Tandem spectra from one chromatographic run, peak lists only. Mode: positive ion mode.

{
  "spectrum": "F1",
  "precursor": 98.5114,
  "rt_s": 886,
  "mz_values": [77.998, 87.005, 87.924, 88.002, 88.025, 90.946, 91.946, 96.009],
  "intensity_values": [24, 58, 5, 13, 15, 11, 5, 100]
}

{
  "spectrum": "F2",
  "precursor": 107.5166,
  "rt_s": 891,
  "mz_values": [86.004, 87.005, 88.016, 88.940, 97.030, 99.012, 105.008],
  "intensity_values": [100, 90, 22, 24, 85, 36, 12]
}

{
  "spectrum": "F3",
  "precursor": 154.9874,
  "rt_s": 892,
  "mz_values": [84.958, 90.947, 111.982, 112.987, 113.963, 125.958, 126.971, 130.963, 131.973, 132.957, 145.928, 148.977, 149.981, 150.966, 152.063],
  "intensity_values": [8, 11, 8, 17, 100, 7, 11, 7, 38, 14, 10, 26, 6, 35, 14]
}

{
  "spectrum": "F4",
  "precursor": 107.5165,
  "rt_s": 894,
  "mz_values": [86.007, 87.005, 95.009, 96.007, 97.017],
  "intensity_values": [100, 60, 89, 77, 69]
}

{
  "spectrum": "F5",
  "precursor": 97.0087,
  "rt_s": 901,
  "mz_values": [78.001, 87.004, 88.002, 90.948, 95.012],
  "intensity_values": [22, 100, 6, 8, 5]
}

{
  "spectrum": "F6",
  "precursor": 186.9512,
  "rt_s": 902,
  "mz_values": [90.948, 98.973, 105.936, 106.936, 114.955, 117.978, 118.948, 119.974, 128.950, 135.944, 136.955, 141.962, 145.926, 153.956, 159.970, 161.952, 163.939, 181.951],
  "intensity_values": [32, 19, 15, 16, 20, 18, 16, 15, 41, 14, 16, 16, 26, 24, 27, 16, 100, 50]
}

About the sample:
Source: Citrus sinensis
Instrument: maXis 4G
Material: leaf
Extract: ethanol (100%)
Dataset: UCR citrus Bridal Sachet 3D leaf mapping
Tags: citrus, orange, HLB, greening, leaf
